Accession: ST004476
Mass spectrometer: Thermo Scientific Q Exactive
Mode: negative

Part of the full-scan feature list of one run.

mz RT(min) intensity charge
126.905 16.64 3.4e5 -
296.958 16.64 2.5e5 -
444.914 16.64 2.4e5 -
377.967 16.64 1.4e5 -
418.890 16.64 1.4e5 -
356.963 16.64 1.3e5 -
157.055 16.64 7.9e5 -
101.981 16.64 4.4e5 -
97.000 16.64 1.8e5 -
296.942 16.64 1.1e5 -
408.911 16.65 1.6e5 -
482.870 16.65 1.2e5 -
158.127 16.65 1.2e5 -
156.926 16.65 5.6e5 -
264.953 16.65 4.9e5 -
400.924 16.65 4.4e5 -
82.003 16.65 2.6e5 -
474.940 16.65 2.2e5 -
378.961 16.65 2.1e5 -
306.919 16.65 1.7e5 -
518.930 16.65 1.3e5 -
442.935 16.66 9.3e5 -
144.975 16.66 6.6e5 -
346.937 16.66 3.6e5 -
198.981 16.66 2.4e5 -
337.974 16.66 2.0e5 -
145.971 16.66 1.6e5 -
542.891 16.66 1.3e5 -
161.944 16.66 1.3e5 -
280.984 16.66 4.7e5 -
279.989 16.66 4.4e5 1
228.932 16.66 2.6e5 -
466.896 16.66 2.5e5 -
478.911 16.66 2.4e5 -
370.898 16.66 1.2e5 -
525.941 16.66 1.2e5 -
162.960 16.67 7.1e5 -
368.919 16.67 6.3e5 -
188.939 16.67 3.6e5 -
482.927 16.67 3.2e5 -
326.909 16.67 2.3e5 -
420.953 16.67 2.2e5 -
498.901 16.67 1.3e5 -
157.053 16.67 3.7e5 -
240.947 16.67 3.3e5 -
322.976 16.67 2.2e5 -
101.011 16.67 2.0e5 -
608.920 16.67 1.8e5 -
281.107 16.67 1.7e5 -
564.930 16.67 1.7e5 -
548.899 16.67 1.7e5 -
638.889 16.67 1.4e5 -
240.992 16.68 8.7e5 -
420.972 16.68 1.9e5 -
147.946 16.68 1.5e5 -
84.991 16.68 1.2e5 -
458.966 16.68 7.7e5 1
258.987 16.68 5.8e5 -
540.912 16.68 2.8e5 -
248.960 16.68 1.8e5 -
329.979 16.68 1.7e5 -
444.933 16.68 1.7e5 -
436.927 16.68 1.4e5 -
452.901 16.68 1.4e5 -
600.933 16.68 1.4e5 -
198.965 16.68 1.4e5 -
388.922 16.68 1.4e5 -
380.935 16.69 8.7e5 -
200.954 16.69 8.2e5 -
240.998 16.69 2.0e5 -
244.963 16.69 1.7e5 -
524.938 16.69 6.6e5 -
532.925 16.69 4.3e5 -
82.003 16.69 3.8e5 -
358.953 16.69 3.6e5 -
346.955 16.69 2.9e5 -
404.979 16.69 2.7e5 -
540.969 16.69 2.5e5 -
630.902 16.69 2.0e5 -
556.886 16.69 1.5e5 -
305.198 16.69 1.4e5 -
242.965 16.69 1.2e5 -
270.942 16.70 7.9e5 -
427.965 16.70 3.2e5 -
526.917 16.70 2.3e5 -
287.977 16.70 2.0e5 -
484.920 16.70 1.8e5 -
772.925 16.70 1.3e5 -
164.977 16.70 1.2e5 -
314.968 16.70 1.2e5 -
466.953 16.70 8.3e5 -
450.922 16.70 4.8e5 -
304.939 16.70 3.9e5 -
179.976 16.70 2.5e5 -
712.905 16.70 1.8e5 -
419.978 16.70 1.1e5 -
83.025 16.71 7.0e5 -
154.062 16.71 6.4e5 -
345.962 16.71 3.3e5 -
196.994 16.71 2.9e5 -
